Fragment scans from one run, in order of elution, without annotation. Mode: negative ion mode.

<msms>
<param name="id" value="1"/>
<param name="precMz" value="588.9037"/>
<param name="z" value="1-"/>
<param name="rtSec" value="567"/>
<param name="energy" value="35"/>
<mz_array>543.0197 542.3487 474.8536 560.8976 272.9586 545.1030 544.5007 443.0948 566.6588</mz_array>
<intensity_array>100.0 23.4 7.7 6.0 2.4 1.9 1.8 1.4 1.0</intensity_array>
</msms>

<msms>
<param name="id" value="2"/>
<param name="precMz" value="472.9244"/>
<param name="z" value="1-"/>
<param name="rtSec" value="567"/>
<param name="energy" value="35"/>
<mz_array>426.9923</mz_array>
<intensity_array>100.0</intensity_array>
</msms>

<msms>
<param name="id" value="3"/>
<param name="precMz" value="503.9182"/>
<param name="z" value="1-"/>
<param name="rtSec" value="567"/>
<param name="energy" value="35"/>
<mz_array>388.9640 275.0536 388.1082 273.0223 387.0164 389.9664 274.0934 276.1122 158.9477 459.0555</mz_array>
<intensity_array>100.0 30.4 29.8 29.0 28.7 25.5 15.6 3.9 2.1 1.4</intensity_array>
</msms>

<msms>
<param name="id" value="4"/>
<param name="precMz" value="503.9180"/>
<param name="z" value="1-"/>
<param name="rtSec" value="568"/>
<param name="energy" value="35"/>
<mz_array>388.9607 390.0152 275.0031 273.0531 386.9735 388.0046 274.1000 276.1178 158.9587 458.9120</mz_array>
<intensity_array>100.0 31.4 29.7 28.3 24.5 24.2 16.9 5.2 2.9 2.3</intensity_array>
</msms>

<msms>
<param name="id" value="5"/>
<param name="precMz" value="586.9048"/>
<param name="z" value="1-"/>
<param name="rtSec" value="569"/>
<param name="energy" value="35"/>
<mz_array>543.0167 542.3370 475.0131 560.6706 429.1592 544.6772 473.7539 427.1865</mz_array>
<intensity_array>100.0 40.5 15.3 4.7 4.0 3.3 1.9 1.3</intensity_array>
</msms>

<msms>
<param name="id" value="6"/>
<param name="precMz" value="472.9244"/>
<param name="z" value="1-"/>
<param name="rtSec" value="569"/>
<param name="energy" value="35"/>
<mz_array>427.0553</mz_array>
<intensity_array>100.0</intensity_array>
</msms>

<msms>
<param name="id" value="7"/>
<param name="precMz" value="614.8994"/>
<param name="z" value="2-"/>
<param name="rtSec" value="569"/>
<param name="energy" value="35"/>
<mz_array>500.8980 386.9432 272.9765 498.9924</mz_array>
<intensity_array>100.0 14.7 7.1 1.7</intensity_array>
</msms>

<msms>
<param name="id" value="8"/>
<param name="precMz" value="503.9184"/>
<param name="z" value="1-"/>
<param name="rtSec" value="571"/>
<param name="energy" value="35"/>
<mz_array>388.9855 275.0180 273.0138 389.9382 388.0792 387.0254 274.0902 276.0621 158.9183 458.9318</mz_array>
<intensity_array>100.0 30.8 29.1 29.0 28.1 26.1 15.6 4.5 2.6 1.4</intensity_array>
</msms>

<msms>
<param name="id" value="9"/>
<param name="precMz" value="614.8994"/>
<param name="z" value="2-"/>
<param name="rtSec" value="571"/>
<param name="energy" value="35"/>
<mz_array>500.8687 387.0454 273.0240 498.9349</mz_array>
<intensity_array>100.0 15.0 7.6 2.3</intensity_array>
</msms>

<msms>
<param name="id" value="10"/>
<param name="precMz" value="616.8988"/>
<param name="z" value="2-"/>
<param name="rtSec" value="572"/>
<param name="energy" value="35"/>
<mz_array>502.9765 501.9423 500.9260 388.9350 387.0667 387.9836 272.8995 275.0223 273.8930</mz_array>
<intensity_array>100.0 80.3 37.3 13.7 11.9 10.4 9.1 4.7 3.8</intensity_array>
</msms>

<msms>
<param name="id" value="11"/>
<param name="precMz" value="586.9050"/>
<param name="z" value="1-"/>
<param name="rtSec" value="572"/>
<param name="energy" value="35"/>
<mz_array>541.8663 515.3655 580.1524 530.1602 474.0853 544.0436 476.2654 560.0801 498.0691 514.0155</mz_array>
<intensity_array>100.0 11.0 10.1 9.9 8.1 7.4 6.5 6.2 5.6 4.8</intensity_array>
</msms>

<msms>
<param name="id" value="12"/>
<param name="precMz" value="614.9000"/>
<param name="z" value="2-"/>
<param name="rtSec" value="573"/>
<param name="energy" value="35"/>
<mz_array>500.8581 387.0329 272.9202 499.1481</mz_array>
<intensity_array>100.0 16.0 6.7 1.2</intensity_array>
</msms>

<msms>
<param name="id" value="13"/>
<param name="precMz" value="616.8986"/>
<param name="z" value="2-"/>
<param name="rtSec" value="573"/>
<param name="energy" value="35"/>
<mz_array>502.9265 501.9521 500.8580 389.0851 386.9594 273.1454 388.0126 275.0475 273.9280</mz_array>
<intensity_array>100.0 38.3 27.4 16.1 10.1 5.6 5.4 4.4 2.6</intensity_array>
</msms>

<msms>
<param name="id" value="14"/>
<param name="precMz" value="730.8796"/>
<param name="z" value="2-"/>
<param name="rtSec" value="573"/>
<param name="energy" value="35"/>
<mz_array>616.8807 502.9288 616.0441 500.9594 614.8959 501.8984 272.9534 386.8921 389.1046 1187.6929</mz_array>
<intensity_array>100.0 59.5 42.6 34.0 23.2 17.2 13.2 10.0 8.8 7.8</intensity_array>
</msms>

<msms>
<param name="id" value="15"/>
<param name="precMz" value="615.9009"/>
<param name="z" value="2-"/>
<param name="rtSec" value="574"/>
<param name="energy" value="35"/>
<mz_array>501.9763 500.9103 386.9034 388.0994 273.0522 273.9858 570.0203</mz_array>
<intensity_array>100.0 85.8 17.8 12.6 9.2 3.7 1.1</intensity_array>
</msms>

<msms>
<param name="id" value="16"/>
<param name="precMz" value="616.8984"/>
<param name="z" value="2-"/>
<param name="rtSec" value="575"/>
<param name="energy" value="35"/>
<mz_array>502.9278 502.0809 500.8960 389.0103 386.9071 388.0620 273.0509 275.0831 273.9782</mz_array>
<intensity_array>100.0 48.2 29.8 14.2 12.3 7.1 6.1 4.5 1.4</intensity_array>
</msms>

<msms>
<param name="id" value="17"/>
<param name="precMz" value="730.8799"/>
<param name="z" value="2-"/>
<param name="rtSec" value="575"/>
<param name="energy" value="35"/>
<mz_array>616.8574 615.8865 502.9280 501.9601 500.8683 614.8102 273.0051 386.9709 1187.7334 388.9666</mz_array>
<intensity_array>100.0 57.2 52.9 32.4 30.7 24.7 11.5 10.7 7.6 6.1</intensity_array>
</msms>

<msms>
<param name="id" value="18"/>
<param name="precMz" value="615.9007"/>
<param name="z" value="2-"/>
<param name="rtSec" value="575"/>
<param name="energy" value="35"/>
<mz_array>501.9008 500.8723 386.9304 387.9965 273.0157 274.0408 583.9893</mz_array>
<intensity_array>100.0 56.1 16.1 15.1 9.0 2.9 1.5</intensity_array>
</msms>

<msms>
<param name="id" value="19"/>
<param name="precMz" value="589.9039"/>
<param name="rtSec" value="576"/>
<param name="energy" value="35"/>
<mz_array>542.8446 543.8840 561.7823 475.0510 516.0385 545.5320 276.2222 476.3377 541.1791 535.0038</mz_array>
<intensity_array>100.0 72.7 66.5 34.8 14.9 10.1 8.4 7.9 5.4 4.7</intensity_array>
</msms>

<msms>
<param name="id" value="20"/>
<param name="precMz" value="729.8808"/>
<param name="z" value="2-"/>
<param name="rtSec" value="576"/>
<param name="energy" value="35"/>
<mz_array>614.8497 615.8825 500.8690 502.0074 655.8983 386.9137 272.9947 387.9826 683.9938 673.8970</mz_array>
<intensity_array>100.0 84.5 84.1 41.8 14.7 12.3 10.8 7.4 6.7 5.7</intensity_array>
</msms>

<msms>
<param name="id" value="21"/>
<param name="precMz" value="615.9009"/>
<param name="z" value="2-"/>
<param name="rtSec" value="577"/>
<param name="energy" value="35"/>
<mz_array>500.8870 501.9188 386.9006 387.9165 272.9679 274.0517</mz_array>
<intensity_array>100.0 76.1 19.0 10.8 8.5 3.5</intensity_array>
</msms>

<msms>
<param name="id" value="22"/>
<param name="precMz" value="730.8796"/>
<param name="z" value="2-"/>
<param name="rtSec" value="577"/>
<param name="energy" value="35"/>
<mz_array>616.8362 615.8733 502.9360 501.9407 500.9186 614.8614 272.9919 386.9480 388.9512 387.9706</mz_array>
<intensity_array>100.0 51.5 46.4 36.0 31.3 24.1 10.2 9.7 7.9 5.5</intensity_array>
</msms>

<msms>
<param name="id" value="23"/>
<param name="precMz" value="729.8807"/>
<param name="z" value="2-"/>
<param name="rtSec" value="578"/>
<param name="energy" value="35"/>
<mz_array>614.8450 500.8621 615.9313 501.9318 655.9537 386.9716 273.0707 388.0256 654.9448 673.9337</mz_array>
<intensity_array>100.0 75.6 40.0 24.5 15.8 12.2 7.9 6.3 5.0 3.6</intensity_array>
</msms>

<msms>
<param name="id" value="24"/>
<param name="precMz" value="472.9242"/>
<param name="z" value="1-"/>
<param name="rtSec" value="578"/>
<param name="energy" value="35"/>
<mz_array>428.0310 427.0512</mz_array>
<intensity_array>100.0 87.4</intensity_array>
</msms>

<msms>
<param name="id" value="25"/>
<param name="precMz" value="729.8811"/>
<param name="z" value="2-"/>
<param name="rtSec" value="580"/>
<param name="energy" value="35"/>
<mz_array>614.8401 500.8903 615.9177 502.0358 272.9689 386.9975 655.9252 388.0167 654.9617 274.0666</mz_array>
<intensity_array>100.0 74.5 73.9 31.6 11.2 8.3 5.3 4.4 2.8 2.7</intensity_array>
</msms>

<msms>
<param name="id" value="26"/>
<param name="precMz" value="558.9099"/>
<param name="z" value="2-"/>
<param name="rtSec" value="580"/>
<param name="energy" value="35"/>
<mz_array>540.8066 512.1353 531.0939 176.7609 174.7155 486.3022 502.7598 557.0540 355.1723 513.5913</mz_array>
<intensity_array>100.0 45.5 36.5 25.9 24.7 18.5 17.0 14.8 10.0 7.7</intensity_array>
</msms>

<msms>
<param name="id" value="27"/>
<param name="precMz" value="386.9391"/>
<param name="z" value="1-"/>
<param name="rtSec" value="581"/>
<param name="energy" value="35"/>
<mz_array>272.9622</mz_array>
<intensity_array>100.0</intensity_array>
</msms>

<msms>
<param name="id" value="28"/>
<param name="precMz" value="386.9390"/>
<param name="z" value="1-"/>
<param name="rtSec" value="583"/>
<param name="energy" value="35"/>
<mz_array>272.9850</mz_array>
<intensity_array>100.0</intensity_array>
</msms>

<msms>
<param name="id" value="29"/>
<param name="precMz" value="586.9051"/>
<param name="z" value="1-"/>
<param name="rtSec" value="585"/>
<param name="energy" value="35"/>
<mz_array>543.4899 544.1815 475.9371 429.1085 473.9207 562.0493 427.9534 460.9089 474.9962 273.1573</mz_array>
<intensity_array>100.0 16.5 15.1 12.4 10.2 7.3 4.0 3.9 3.6 3.4</intensity_array>
</msms>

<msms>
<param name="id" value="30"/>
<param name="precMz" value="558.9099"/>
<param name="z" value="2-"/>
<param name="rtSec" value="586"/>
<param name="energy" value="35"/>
<mz_array>485.0248 516.1069 530.9660 502.3801</mz_array>
<intensity_array>100.0 46.4 30.6 24.7</intensity_array>
</msms>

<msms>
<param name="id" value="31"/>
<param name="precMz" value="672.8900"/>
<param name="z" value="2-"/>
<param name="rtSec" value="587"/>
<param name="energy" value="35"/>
<mz_array>627.5966 619.8912 1069.8513 598.8002 289.0201 600.2286</mz_array>
<intensity_array>100.0 83.2 79.9 59.8 29.6 27.5</intensity_array>
</msms>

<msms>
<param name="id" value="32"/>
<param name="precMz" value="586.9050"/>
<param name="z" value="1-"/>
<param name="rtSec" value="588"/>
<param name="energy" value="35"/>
<mz_array>540.8005 427.0740 458.2529 542.9454 513.9091 473.3287 513.0567 485.0615 557.2245 273.0717</mz_array>
<intensity_array>100.0 3.0 2.6 2.6 2.3 2.2 1.8 1.6 1.5 1.5</intensity_array>
</msms>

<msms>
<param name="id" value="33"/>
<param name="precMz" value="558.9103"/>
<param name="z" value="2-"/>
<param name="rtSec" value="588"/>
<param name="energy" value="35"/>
<mz_array>552.0135 174.8844 443.9608 512.9897 530.8696 445.1612 441.0826 442.1272 514.9973</mz_array>
<intensity_array>100.0 79.1 69.4 53.0 48.2 18.9 15.5 13.6 9.2</intensity_array>
</msms>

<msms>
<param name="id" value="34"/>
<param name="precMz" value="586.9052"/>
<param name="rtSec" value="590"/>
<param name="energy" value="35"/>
<mz_array>540.9280 565.1113 471.9365 473.2513 470.5245 543.0981 512.8604 544.3301 502.8655 427.0646</mz_array>
<intensity_array>100.0 26.1 23.1 19.8 12.9 11.4 7.5 5.9 5.7 3.1</intensity_array>
</msms>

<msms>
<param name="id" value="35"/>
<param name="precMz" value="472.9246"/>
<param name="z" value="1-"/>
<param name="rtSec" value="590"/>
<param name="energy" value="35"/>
<mz_array>427.0218</mz_array>
<intensity_array>100.0</intensity_array>
</msms>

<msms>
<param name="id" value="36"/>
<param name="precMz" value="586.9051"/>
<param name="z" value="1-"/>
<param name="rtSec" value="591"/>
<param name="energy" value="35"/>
<mz_array>540.8026 427.0485 559.1474 473.1499 543.0103 541.6288 554.8161 544.2345 542.2985 273.2475</mz_array>
<intensity_array>100.0 4.2 3.7 2.9 2.8 1.9 1.8 1.6 1.5 1.3</intensity_array>
</msms>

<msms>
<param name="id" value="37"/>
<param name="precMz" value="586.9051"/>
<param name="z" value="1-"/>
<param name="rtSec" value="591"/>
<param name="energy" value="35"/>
<mz_array>543.0435 542.3926 428.9837 474.8784 273.0393 516.9561 560.7415 531.1655 472.3612 545.8777</mz_array>
<intensity_array>100.0 50.0 5.5 4.4 3.4 3.2 2.4 2.2 1.8 1.7</intensity_array>
</msms>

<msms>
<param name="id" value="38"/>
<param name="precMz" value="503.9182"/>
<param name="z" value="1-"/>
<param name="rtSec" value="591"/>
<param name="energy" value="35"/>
<mz_array>388.9584 275.0378 273.0537 386.9654 387.9887 390.0333 274.0934 276.0996 159.0661</mz_array>
<intensity_array>100.0 32.0 29.1 27.4 25.1 24.9 16.7 4.3 2.2</intensity_array>
</msms>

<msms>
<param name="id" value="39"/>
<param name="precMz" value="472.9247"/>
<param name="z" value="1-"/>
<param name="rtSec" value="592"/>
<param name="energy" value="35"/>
<mz_array>427.0021</mz_array>
<intensity_array>100.0</intensity_array>
</msms>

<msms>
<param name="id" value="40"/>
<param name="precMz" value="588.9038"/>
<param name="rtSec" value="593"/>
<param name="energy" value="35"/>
<mz_array>542.9748 542.3437 474.8455 472.7858 429.2551 272.8869 544.7620 359.1448 541.1022 428.0287</mz_array>
<intensity_array>100.0 32.9 5.5 4.1 3.0 2.3 1.6 1.4 1.4 1.3</intensity_array>
</msms>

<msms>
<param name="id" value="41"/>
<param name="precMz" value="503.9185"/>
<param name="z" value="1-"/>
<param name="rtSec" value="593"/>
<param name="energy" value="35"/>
<mz_array>388.9551 274.9758 388.0866 389.9459 273.0070 386.9352 273.9883 275.9934 158.9703 161.0299</mz_array>
<intensity_array>100.0 35.6 32.9 32.2 30.6 27.9 16.1 4.5 2.7 1.1</intensity_array>
</msms>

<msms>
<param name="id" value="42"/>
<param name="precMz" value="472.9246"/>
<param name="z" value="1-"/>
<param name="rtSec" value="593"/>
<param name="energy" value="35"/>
<mz_array>427.0599</mz_array>
<intensity_array>100.0</intensity_array>
</msms>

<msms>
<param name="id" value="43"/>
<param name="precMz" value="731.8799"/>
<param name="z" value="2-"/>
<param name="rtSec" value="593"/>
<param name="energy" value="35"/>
<mz_array>617.8865 503.9144 616.8302 502.9658 501.9135 615.8333 500.9756 273.0155 387.9891 389.0114</mz_array>
<intensity_array>100.0 41.7 36.5 32.6 29.2 24.3 9.5 6.8 6.3 5.6</intensity_array>
</msms>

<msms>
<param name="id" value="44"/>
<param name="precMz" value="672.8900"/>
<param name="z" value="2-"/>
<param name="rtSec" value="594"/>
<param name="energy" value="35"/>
<mz_array>662.6961 289.0626 556.9602 291.1868 573.4500 599.0496 558.1357 644.0860</mz_array>
<intensity_array>100.0 81.2 72.7 57.4 27.6 20.8 15.0 15.0</intensity_array>
</msms>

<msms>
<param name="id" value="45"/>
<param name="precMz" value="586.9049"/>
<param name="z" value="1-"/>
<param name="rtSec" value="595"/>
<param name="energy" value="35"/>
<mz_array>542.8264 475.2224 272.9951 499.0150 560.7707 543.8965 427.1947 443.0430 566.6940 273.7847</mz_array>
<intensity_array>100.0 9.9 5.8 4.3 4.3 3.9 3.7 3.0 2.9 2.1</intensity_array>
</msms>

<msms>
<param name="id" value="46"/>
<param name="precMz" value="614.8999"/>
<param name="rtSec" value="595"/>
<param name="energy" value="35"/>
<mz_array>500.8661 387.0013 273.0287 498.8383 582.0356 571.1886 541.0905</mz_array>
<intensity_array>100.0 24.0 6.4 6.3 1.5 1.5 1.1</intensity_array>
</msms>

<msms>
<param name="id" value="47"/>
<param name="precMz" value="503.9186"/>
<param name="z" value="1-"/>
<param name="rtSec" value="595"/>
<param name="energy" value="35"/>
<mz_array>389.0332 275.0503 388.1772 272.9665 389.9781 387.0110 274.0788 276.1003 159.0254 160.9509</mz_array>
<intensity_array>100.0 35.5 34.4 30.8 28.6 27.1 17.6 6.0 2.6 1.5</intensity_array>
</msms>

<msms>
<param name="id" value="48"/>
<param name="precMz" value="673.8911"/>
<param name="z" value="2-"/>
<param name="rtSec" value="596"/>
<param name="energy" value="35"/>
<mz_array>602.1118 618.9617 630.0390 664.1361</mz_array>
<intensity_array>100.0 65.6 45.5 13.9</intensity_array>
</msms>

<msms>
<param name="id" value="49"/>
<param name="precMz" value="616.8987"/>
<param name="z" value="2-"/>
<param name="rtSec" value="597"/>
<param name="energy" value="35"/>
<mz_array>502.9760 502.0008 500.8908 389.0359 386.9805 272.9915 387.9540 274.9223 274.0313</mz_array>
<intensity_array>100.0 61.7 34.7 13.3 13.1 8.4 8.2 3.4 1.8</intensity_array>
</msms>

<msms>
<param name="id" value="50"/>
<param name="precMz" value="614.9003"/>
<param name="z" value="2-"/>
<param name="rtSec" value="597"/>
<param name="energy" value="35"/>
<mz_array>501.0103 500.3329 386.8380 273.0504 558.1685 498.9283 540.7267 199.0010</mz_array>
<intensity_array>100.0 20.7 20.5 11.8 2.3 1.8 1.6 1.4</intensity_array>
</msms>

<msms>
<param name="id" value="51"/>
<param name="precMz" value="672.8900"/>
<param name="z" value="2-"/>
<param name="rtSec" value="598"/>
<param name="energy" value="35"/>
<mz_array>602.2565 289.0372 629.1953 645.0121 599.1340 562.0816 290.2159 291.0661</mz_array>
<intensity_array>100.0 58.2 52.5 49.1 38.9 18.8 18.8 10.9</intensity_array>
</msms>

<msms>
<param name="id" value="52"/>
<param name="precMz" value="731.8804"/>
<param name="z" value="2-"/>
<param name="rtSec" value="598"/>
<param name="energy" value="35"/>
<mz_array>617.8754 503.9982 501.9311 617.0233 502.9528 616.0389 272.9905 500.9335 387.9645 615.2496</mz_array>
<intensity_array>100.0 46.1 36.2 36.1 35.2 27.9 9.9 8.2 8.1 5.9</intensity_array>
</msms>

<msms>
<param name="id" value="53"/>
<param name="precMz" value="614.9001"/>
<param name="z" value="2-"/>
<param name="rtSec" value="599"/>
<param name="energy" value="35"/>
<mz_array>500.8484 386.9576 272.9576</mz_array>
<intensity_array>100.0 19.6 7.9</intensity_array>
</msms>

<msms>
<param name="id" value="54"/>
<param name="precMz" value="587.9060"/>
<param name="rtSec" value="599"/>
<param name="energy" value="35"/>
<mz_array>541.8716 541.0274 473.8226 427.9783 275.0000 443.0576 543.7177 487.1544 555.9964 197.9693</mz_array>
<intensity_array>100.0 35.1 12.2 9.7 9.7 9.6 7.0 4.5 2.7 2.7</intensity_array>
</msms>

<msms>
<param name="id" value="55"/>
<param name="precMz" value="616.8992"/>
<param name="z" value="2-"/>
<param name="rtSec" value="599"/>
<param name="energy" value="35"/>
<mz_array>502.9821 501.9351 500.9403 389.0556 387.9700 386.9358 273.0187 275.0755 274.0416 584.8881</mz_array>
<intensity_array>100.0 64.2 35.1 11.9 10.9 9.4 7.3 4.4 2.5 1.1</intensity_array>
</msms>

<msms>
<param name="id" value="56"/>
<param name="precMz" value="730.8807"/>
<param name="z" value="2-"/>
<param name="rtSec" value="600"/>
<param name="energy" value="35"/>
<mz_array>616.9660 503.0086 616.0897 500.9147 614.8303 501.8967 386.9927 389.0481 273.0028 388.0236</mz_array>
<intensity_array>100.0 56.6 31.4 30.5 17.7 16.8 9.3 8.0 6.0 3.4</intensity_array>
</msms>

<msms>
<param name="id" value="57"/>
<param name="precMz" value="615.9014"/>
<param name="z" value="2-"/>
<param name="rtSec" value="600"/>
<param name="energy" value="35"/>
<mz_array>500.9144 386.9762 501.9256 273.0081 388.0480</mz_array>
<intensity_array>100.0 15.2 15.0 5.7 2.7</intensity_array>
</msms>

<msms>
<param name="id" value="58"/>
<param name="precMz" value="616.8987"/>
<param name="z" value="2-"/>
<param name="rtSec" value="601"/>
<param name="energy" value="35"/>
<mz_array>502.9932 501.9401 500.8931 386.9815 389.0389 387.9985 272.9276 275.0650 274.0268</mz_array>
<intensity_array>100.0 65.8 32.4 11.8 11.8 8.2 5.2 3.2 2.4</intensity_array>
</msms>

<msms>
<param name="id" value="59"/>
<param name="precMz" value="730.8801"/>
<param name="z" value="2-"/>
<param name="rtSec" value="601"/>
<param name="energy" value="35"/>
<mz_array>616.9134 503.0399 500.8912 502.0477 615.8280 614.8303 386.9145 388.8956 1187.7852 272.9275</mz_array>
<intensity_array>100.0 61.9 31.3 30.4 28.9 19.9 12.0 9.2 6.4 5.9</intensity_array>
</msms>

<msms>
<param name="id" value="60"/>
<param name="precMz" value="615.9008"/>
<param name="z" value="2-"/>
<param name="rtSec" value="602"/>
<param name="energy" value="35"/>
<mz_array>501.9407 500.9944 388.0176 386.9874 273.0505 499.7685 274.0294</mz_array>
<intensity_array>100.0 76.9 16.1 15.7 6.1 3.3 2.9</intensity_array>
</msms>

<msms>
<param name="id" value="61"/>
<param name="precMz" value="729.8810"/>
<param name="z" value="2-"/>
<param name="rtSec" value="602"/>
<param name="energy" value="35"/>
<mz_array>614.8120 500.9231 615.9433 501.9450 387.0049 655.9909 273.0104 613.1318 388.1981 683.9440</mz_array>
<intensity_array>100.0 74.3 31.1 19.9 10.9 8.1 7.7 2.9 2.9 2.2</intensity_array>
</msms>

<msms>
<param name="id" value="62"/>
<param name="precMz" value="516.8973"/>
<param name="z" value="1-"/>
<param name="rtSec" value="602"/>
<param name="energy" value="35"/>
<mz_array>402.9479 504.0977 289.0714 273.0643 443.0663 490.2011 401.4718</mz_array>
<intensity_array>100.0 5.4 5.1 4.8 1.5 1.4 1.2</intensity_array>
</msms>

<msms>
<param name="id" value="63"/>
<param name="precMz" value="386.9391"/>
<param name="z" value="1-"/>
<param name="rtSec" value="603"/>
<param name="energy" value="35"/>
<mz_array>272.9666</mz_array>
<intensity_array>100.0</intensity_array>
</msms>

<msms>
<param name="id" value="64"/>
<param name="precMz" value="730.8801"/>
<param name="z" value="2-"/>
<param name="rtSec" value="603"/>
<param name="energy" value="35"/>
<mz_array>616.8826 502.9245 615.9880 502.0677 500.9170 614.8358 388.9483 386.9594 272.9585 1187.5942</mz_array>
<intensity_array>100.0 48.1 40.0 29.5 28.7 24.4 8.7 8.4 7.9 6.0</intensity_array>
</msms>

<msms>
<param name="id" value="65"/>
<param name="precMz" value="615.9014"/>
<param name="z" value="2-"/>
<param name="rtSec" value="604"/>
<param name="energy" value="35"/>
<mz_array>501.9838 500.9148 387.9305 386.8988 273.0399 274.0317 498.8698</mz_array>
<intensity_array>100.0 89.7 14.2 12.9 12.1 3.5 1.2</intensity_array>
</msms>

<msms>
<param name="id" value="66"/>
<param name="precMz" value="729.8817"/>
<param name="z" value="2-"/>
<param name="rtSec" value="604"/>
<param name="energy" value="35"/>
<mz_array>614.8094 500.9290 615.8644 501.9655 387.0505 273.0309 655.7934 387.9841 673.9250 274.2067</mz_array>
<intensity_array>100.0 61.6 59.5 28.1 12.7 9.6 8.4 7.2 2.1 2.1</intensity_array>
</msms>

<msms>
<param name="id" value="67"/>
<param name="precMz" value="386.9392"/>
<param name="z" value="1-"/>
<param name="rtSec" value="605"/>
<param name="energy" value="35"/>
<mz_array>272.9864</mz_array>
<intensity_array>100.0</intensity_array>
</msms>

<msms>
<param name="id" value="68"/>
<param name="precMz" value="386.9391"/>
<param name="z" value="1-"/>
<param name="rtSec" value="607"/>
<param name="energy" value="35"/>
<mz_array>272.9313</mz_array>
<intensity_array>100.0</intensity_array>
</msms>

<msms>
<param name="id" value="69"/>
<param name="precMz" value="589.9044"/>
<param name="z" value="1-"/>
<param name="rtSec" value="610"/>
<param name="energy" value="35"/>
<mz_array>544.0130 561.7343 475.7332 517.0442 542.8766 531.1963 175.8918 546.1958 544.6757</mz_array>
<intensity_array>100.0 57.0 41.7 38.9 28.6 26.3 8.7 7.9 6.4</intensity_array>
</msms>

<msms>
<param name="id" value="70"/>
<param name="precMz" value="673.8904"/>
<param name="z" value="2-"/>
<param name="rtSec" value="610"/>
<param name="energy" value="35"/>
<mz_array>617.7441 691.9424 573.1371 289.9272 599.9791 630.9451 645.9113 600.9232 520.4090 583.9460</mz_array>
<intensity_array>100.0 43.9 43.5 40.8 35.9 32.2 31.7 28.7 24.1 15.1</intensity_array>
</msms>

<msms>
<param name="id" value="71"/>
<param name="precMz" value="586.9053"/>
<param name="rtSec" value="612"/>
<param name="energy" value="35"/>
<mz_array>541.0106 540.3832 473.0892 355.0550 542.9202 531.0352 468.8035 510.8427 462.1867 261.8319</mz_array>
<intensity_array>100.0 35.1 19.7 13.9 11.3 10.1 9.9 7.2 7.0 6.9</intensity_array>
</msms>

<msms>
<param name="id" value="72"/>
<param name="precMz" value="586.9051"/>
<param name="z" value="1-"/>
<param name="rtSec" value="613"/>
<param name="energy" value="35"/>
<mz_array>540.8440 473.0251 543.0573 513.4185 427.0174 512.5529 531.3671 555.1608 569.1696 502.0312</mz_array>
<intensity_array>100.0 11.9 8.0 8.0 7.8 3.3 2.4 2.2 2.0 2.0</intensity_array>
</msms>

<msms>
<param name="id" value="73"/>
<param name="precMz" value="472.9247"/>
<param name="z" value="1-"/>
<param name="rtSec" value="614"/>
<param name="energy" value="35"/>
<mz_array>427.0175 429.0260</mz_array>
<intensity_array>100.0 1.2</intensity_array>
</msms>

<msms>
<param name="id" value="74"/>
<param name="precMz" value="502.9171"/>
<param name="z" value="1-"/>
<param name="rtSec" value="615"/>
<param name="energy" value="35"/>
<mz_array>387.9708 389.0308 386.9778 272.9914 274.0037 274.9716 159.0339</mz_array>
<intensity_array>100.0 92.3 54.7 52.1 35.5 28.3 3.3</intensity_array>
</msms>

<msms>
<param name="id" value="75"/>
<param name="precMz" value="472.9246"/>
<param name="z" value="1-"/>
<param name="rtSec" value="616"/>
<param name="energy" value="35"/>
<mz_array>426.9856</mz_array>
<intensity_array>100.0</intensity_array>
</msms>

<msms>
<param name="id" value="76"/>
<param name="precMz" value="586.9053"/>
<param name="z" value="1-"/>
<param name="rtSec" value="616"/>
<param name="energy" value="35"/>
<mz_array>542.9044 475.0699 561.0136 474.2961 272.9904 428.9337 544.8991</mz_array>
<intensity_array>100.0 4.6 3.8 1.9 1.5 1.2 1.2</intensity_array>
</msms>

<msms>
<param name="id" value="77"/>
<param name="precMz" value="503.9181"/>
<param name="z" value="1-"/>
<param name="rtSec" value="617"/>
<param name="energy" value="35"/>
<mz_array>388.9605 389.9656 275.0040 388.1033 273.0007 386.9632 274.0230 276.1060 458.9677 159.0143</mz_array>
<intensity_array>100.0 39.4 35.3 33.6 28.9 26.1 16.4 5.0 4.7 3.2</intensity_array>
</msms>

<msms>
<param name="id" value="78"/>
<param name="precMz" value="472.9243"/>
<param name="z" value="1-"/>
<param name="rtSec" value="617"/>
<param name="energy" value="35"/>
<mz_array>426.9879</mz_array>
<intensity_array>100.0</intensity_array>
</msms>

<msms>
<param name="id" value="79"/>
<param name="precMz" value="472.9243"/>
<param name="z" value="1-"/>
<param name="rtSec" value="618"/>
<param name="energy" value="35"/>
<mz_array>429.0009 428.0019 360.9418 430.8688</mz_array>
<intensity_array>100.0 45.2 5.7 1.4</intensity_array>
</msms>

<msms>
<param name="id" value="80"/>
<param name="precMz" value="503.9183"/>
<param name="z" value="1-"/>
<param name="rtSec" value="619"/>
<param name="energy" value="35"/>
<mz_array>388.9815 389.9433 274.9316 272.9891 386.9745 388.0123 274.0002 458.9866 289.0519 458.1007</mz_array>
<intensity_array>100.0 37.4 31.1 25.2 24.3 23.9 16.2 6.8 3.8 3.6</intensity_array>
</msms>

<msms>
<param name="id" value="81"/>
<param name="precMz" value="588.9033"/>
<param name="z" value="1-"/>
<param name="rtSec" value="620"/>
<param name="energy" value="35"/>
<mz_array>542.9482 542.0233 374.3138 560.8535 474.9329 545.1368 373.0683 273.0553 375.2313 543.9579</mz_array>
<intensity_array>100.0 22.2 7.5 7.5 6.0 4.2 4.0 2.4 2.4 2.3</intensity_array>
</msms>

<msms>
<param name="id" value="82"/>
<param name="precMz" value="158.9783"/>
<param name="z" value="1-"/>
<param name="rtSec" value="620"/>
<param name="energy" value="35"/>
<mz_array>114.8791 130.9360</mz_array>
<intensity_array>100.0 5.8</intensity_array>
</msms>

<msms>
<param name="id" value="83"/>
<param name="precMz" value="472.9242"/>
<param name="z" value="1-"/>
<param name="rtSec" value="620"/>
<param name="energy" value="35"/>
<mz_array>429.0078 428.0771 361.0912 427.1378 430.8097 246.9626</mz_array>
<intensity_array>100.0 43.7 4.7 2.5 1.8 1.4</intensity_array>
</msms>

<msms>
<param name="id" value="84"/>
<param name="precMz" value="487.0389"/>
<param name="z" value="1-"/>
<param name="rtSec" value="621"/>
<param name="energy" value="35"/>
<mz_array>272.9455 373.2029 159.0311 333.1421 440.9805 413.0302 228.9521 198.7729</mz_array>
<intensity_array>100.0 6.7 5.9 1.8 1.6 1.6 1.1 1.0</intensity_array>
</msms>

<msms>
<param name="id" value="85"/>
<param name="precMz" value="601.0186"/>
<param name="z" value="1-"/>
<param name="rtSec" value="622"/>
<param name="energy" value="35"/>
<mz_array>273.0610 386.9777 487.0087 554.8892 373.1103 485.0595 556.9764 601.0216 217.2160 228.9503</mz_array>
<intensity_array>100.0 80.7 19.2 10.7 1.8 1.7 1.6 1.5 1.3 1.2</intensity_array>
</msms>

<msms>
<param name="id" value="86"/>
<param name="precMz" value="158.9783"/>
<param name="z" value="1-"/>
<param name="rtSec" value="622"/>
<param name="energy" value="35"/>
<mz_array>114.9084 130.9044</mz_array>
<intensity_array>100.0 5.3</intensity_array>
</msms>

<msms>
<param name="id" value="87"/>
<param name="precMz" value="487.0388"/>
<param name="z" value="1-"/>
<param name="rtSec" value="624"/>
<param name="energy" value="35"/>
<mz_array>273.0139 158.9469 373.2641 229.0240 199.0153 441.2134 333.0214</mz_array>
<intensity_array>100.0 5.2 4.0 1.9 1.6 1.4 1.4</intensity_array>
</msms>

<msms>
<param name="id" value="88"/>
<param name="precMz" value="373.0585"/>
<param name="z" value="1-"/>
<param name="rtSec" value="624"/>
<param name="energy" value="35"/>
<mz_array>158.8970 259.0797 327.1536 114.9202</mz_array>
<intensity_array>100.0 46.5 14.1 9.3</intensity_array>
</msms>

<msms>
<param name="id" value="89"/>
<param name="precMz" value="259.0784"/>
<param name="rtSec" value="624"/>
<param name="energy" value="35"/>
<mz_array>213.0487 231.0599 196.0513 145.0933 139.9911</mz_array>
<intensity_array>100.0 17.7 5.0 2.4 1.2</intensity_array>
</msms>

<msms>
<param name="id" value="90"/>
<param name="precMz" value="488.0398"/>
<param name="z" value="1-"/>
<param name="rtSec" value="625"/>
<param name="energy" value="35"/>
<mz_array>272.8926 273.9974 158.9579 442.0251 160.0182 374.0770 373.0640 469.9377 441.3163 333.2747</mz_array>
<intensity_array>100.0 52.3 5.8 3.6 3.1 2.8 2.8 1.4 1.3 1.2</intensity_array>
</msms>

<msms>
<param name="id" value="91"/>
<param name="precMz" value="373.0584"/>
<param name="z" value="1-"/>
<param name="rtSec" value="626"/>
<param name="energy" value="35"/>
<mz_array>158.9642 259.0759 327.0696 114.9572</mz_array>
<intensity_array>100.0 43.7 14.7 8.5</intensity_array>
</msms>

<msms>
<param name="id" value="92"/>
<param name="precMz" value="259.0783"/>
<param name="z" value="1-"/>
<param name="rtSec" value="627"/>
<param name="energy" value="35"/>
<mz_array>213.0824 230.9888 196.0901 145.1111 139.9871</mz_array>
<intensity_array>100.0 17.7 5.3 2.0 1.7</intensity_array>
</msms>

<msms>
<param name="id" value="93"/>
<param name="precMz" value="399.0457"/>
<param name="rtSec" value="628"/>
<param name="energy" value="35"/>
<mz_array>171.0178 245.1119 306.9827 324.9861 353.1943 227.1591 153.0369 325.9633 355.0781 381.0768</mz_array>
<intensity_array>100.0 46.2 27.6 17.3 14.5 7.9 5.5 5.4 4.6 4.5</intensity_array>
</msms>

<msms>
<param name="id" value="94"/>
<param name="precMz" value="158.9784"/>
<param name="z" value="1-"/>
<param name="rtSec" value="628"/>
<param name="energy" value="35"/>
<mz_array>114.9707 130.9753</mz_array>
<intensity_array>100.0 5.7</intensity_array>
</msms>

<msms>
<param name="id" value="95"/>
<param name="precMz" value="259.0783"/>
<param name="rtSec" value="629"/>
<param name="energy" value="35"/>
<mz_array>213.0358 230.9374 196.0785 191.0227 214.0967 139.9859 187.0935 145.1103</mz_array>
<intensity_array>100.0 19.9 4.4 1.5 1.5 1.3 1.1 1.0</intensity_array>
</msms>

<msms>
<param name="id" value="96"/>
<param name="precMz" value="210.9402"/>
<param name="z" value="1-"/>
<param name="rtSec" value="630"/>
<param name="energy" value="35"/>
<mz_array>164.8441</mz_array>
<intensity_array>100.0</intensity_array>
</msms>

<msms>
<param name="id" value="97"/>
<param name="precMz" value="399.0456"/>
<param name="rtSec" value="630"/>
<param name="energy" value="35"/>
<mz_array>170.9270 325.0210 245.1654 352.9902 326.0038 342.9852 307.1099 227.0892 152.9765 354.9246</mz_array>
<intensity_array>100.0 60.1 37.9 22.7 19.6 15.3 14.1 13.4 9.4 6.4</intensity_array>
</msms>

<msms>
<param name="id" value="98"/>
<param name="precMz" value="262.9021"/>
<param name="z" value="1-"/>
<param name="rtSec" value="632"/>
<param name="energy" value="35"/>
<mz_array>216.8959</mz_array>
<intensity_array>100.0</intensity_array>
</msms>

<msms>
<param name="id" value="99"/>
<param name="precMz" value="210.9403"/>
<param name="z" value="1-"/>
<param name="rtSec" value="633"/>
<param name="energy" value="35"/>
<mz_array>164.8644</mz_array>
<intensity_array>100.0</intensity_array>
</msms>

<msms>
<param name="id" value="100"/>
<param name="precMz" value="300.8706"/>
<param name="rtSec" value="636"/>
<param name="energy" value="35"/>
<mz_array>254.8778 216.9346</mz_array>
<intensity_array>100.0 2.3</intensity_array>
</msms>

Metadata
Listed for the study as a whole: Petroselinum crispum, blank sample
MS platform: LTQ-FT (Thermo Fisher Scientific)
Run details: treatment: cultivation shelf grown; cultivar: Paramount; tissue: root; organism: Petroselinum crispum
Project: LC-MS analysis of parsley
